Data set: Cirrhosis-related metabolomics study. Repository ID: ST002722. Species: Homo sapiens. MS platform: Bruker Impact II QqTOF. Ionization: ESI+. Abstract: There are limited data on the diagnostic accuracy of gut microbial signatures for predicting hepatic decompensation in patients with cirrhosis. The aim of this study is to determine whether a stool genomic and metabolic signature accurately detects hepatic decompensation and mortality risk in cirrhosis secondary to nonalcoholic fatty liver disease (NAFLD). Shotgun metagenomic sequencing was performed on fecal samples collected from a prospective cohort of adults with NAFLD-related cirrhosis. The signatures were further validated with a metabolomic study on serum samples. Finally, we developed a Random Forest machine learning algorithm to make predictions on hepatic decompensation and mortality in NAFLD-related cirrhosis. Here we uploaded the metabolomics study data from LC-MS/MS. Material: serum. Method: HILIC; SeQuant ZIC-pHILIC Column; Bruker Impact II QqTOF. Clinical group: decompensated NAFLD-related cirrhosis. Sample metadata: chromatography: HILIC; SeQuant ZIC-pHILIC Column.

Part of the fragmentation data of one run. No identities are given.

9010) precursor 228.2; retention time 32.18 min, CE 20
(69.1, 40)|(81.1, 75)|(83.1, 51)|(95.1, 100)|(175.2, 41)

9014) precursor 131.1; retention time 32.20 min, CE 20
(86.1, 100)|(131.1, 25)

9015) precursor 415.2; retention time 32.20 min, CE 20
(119.1, 100)

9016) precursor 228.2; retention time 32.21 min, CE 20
(67.1, 36)|(81.1, 33)|(83.1, 42)|(95.1, 100)|(109.1, 49)

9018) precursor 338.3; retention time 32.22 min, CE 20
(338.3, 100)

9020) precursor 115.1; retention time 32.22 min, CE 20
(70.1, 43)|(72.1, 100)

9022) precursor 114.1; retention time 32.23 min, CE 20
(70.1, 83)|(114.1, 100)

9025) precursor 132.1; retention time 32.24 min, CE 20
(69.1, 17)|(86.1, 100)

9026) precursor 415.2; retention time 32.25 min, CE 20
(119.1, 100)

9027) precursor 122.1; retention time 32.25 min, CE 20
(122.1, 100)

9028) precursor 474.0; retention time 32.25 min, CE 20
(465.0, 85)|(474.0, 100)

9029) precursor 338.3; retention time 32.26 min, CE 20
(90.1, 100)|(338.3, 79)

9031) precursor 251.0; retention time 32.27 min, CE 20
(197.0, 64)|(224.0, 100)|(242.0, 81)|(251.0, 47)

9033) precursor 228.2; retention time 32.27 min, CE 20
(67.1, 43)|(81.1, 56)|(83.1, 36)|(95.1, 100)

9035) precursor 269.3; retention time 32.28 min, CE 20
(224.0, 69)|(242.0, 45)|(251.0, 100)|(252.0, 27)

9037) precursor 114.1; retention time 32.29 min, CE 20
(70.1, 87)|(114.1, 100)

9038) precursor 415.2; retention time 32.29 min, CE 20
(119.1, 100)

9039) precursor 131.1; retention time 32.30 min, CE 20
(86.1, 100)

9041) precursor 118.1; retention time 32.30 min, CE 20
(72.1, 100)

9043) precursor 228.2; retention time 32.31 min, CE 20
(67.1, 49)|(81.1, 43)|(83.1, 56)|(95.1, 100)|(97.1, 46)|(109.1, 82)

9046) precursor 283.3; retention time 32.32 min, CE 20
(73.0, 100)|(265.0, 95)

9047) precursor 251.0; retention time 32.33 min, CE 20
(197.0, 75)|(224.0, 95)|(242.0, 100)|(251.0, 65)

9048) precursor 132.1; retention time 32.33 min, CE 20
(86.1, 100)

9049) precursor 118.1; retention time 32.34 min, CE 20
(72.1, 100)

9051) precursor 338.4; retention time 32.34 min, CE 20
(90.1, 100)|(338.3, 96)

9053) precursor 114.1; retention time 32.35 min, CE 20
(70.1, 100)|(114.1, 72)

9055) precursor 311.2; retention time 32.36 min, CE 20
(91.1, 100)|(311.2, 36)

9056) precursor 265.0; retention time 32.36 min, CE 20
(224.0, 53)|(242.0, 54)|(251.0, 100)|(252.0, 24)

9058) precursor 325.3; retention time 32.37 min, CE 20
(293.3, 84)|(311.3, 100)

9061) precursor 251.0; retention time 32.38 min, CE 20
(197.0, 50)|(224.0, 83)|(242.0, 100)|(251.0, 48)

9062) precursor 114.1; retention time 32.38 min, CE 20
(70.1, 100)|(114.1, 74)

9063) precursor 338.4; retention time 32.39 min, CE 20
(90.1, 100)|(338.4, 85)

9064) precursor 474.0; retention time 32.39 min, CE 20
(465.0, 100)|(474.0, 66)

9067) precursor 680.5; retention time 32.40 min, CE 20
(607.4, 14)|(608.4, 8)|(663.5, 100)|(664.5, 43)|(665.5, 11)

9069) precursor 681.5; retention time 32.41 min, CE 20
(607.4, 21)|(608.4, 9)|(663.5, 100)|(664.5, 42)|(665.5, 9)

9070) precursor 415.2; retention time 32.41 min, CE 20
(119.1, 100)

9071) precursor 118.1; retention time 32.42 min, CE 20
(72.1, 100)

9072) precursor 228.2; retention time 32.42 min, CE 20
(67.1, 40)|(81.1, 33)|(95.1, 100)|(109.1, 43)

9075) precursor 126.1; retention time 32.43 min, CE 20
(125.1, 100)

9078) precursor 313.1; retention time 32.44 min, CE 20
(91.1, 100)|(149.0, 44)|(279.2, 28)|(297.3, 31)

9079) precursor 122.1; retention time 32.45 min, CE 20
(122.1, 100)

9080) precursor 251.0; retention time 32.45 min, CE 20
(197.0, 50)|(224.0, 100)|(242.0, 87)|(251.0, 53)

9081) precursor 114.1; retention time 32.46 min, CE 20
(70.1, 100)|(114.1, 93)

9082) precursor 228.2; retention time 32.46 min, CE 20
(67.1, 42)|(81.1, 37)|(83.1, 65)|(95.1, 100)|(109.1, 61)|(175.2, 35)

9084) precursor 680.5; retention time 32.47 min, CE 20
(607.4, 21)|(663.5, 100)|(664.5, 49)|(665.5, 11)

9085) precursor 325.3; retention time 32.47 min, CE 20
(311.3, 100)

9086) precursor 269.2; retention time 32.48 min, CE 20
(224.0, 48)|(242.0, 45)|(251.0, 100)|(252.0, 35)

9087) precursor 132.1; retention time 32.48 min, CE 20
(69.1, 18)|(86.1, 100)

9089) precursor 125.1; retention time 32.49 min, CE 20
(125.1, 100)

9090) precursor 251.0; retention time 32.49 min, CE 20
(197.0, 51)|(224.0, 100)|(242.0, 76)|(251.0, 42)

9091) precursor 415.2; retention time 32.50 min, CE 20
(119.1, 100)

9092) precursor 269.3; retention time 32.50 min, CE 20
(71.1, 15)|(224.0, 69)|(242.0, 43)|(251.0, 100)|(252.0, 35)

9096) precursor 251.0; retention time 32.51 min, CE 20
(197.0, 66)|(224.0, 100)|(242.0, 75)|(251.0, 48)

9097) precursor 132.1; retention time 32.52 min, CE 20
(86.1, 100)

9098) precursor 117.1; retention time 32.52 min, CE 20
(70.1, 25)|(72.1, 100)

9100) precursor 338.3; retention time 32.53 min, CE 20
(90.1, 62)|(338.3, 100)

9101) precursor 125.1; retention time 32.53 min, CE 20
(84.0, 100)

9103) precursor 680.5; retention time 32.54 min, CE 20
(607.4, 18)|(663.5, 100)|(664.5, 52)|(665.5, 12)

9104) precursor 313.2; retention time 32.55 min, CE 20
(91.1, 100)|(279.2, 27)|(297.3, 28)

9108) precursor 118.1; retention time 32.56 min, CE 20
(70.1, 19)|(72.1, 100)

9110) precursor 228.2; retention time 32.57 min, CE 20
(67.1, 36)|(81.1, 57)|(95.1, 100)|(109.1, 63)|(175.2, 35)

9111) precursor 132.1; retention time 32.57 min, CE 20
(86.1, 100)

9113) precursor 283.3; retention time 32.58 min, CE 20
(282.1, 100)

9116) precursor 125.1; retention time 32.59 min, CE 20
(125.1, 100)

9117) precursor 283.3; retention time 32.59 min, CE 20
(73.0, 100)

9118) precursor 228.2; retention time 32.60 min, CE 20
(81.1, 63)|(83.1, 55)|(95.1, 100)|(97.1, 44)|(109.1, 79)

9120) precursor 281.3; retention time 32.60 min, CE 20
(115.0, 100)

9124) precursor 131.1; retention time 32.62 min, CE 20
(86.1, 100)

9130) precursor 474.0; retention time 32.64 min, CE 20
(465.0, 85)|(474.0, 100)

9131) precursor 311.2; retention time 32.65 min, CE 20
(91.1, 100)|(149.0, 28)|(311.2, 47)

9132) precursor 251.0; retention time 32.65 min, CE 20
(197.0, 29)|(224.0, 100)|(242.0, 58)|(251.0, 45)

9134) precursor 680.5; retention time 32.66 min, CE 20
(607.4, 20)|(663.5, 100)|(664.5, 54)|(665.5, 16)

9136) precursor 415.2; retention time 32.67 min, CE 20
(119.1, 100)

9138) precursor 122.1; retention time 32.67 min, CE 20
(122.1, 100)
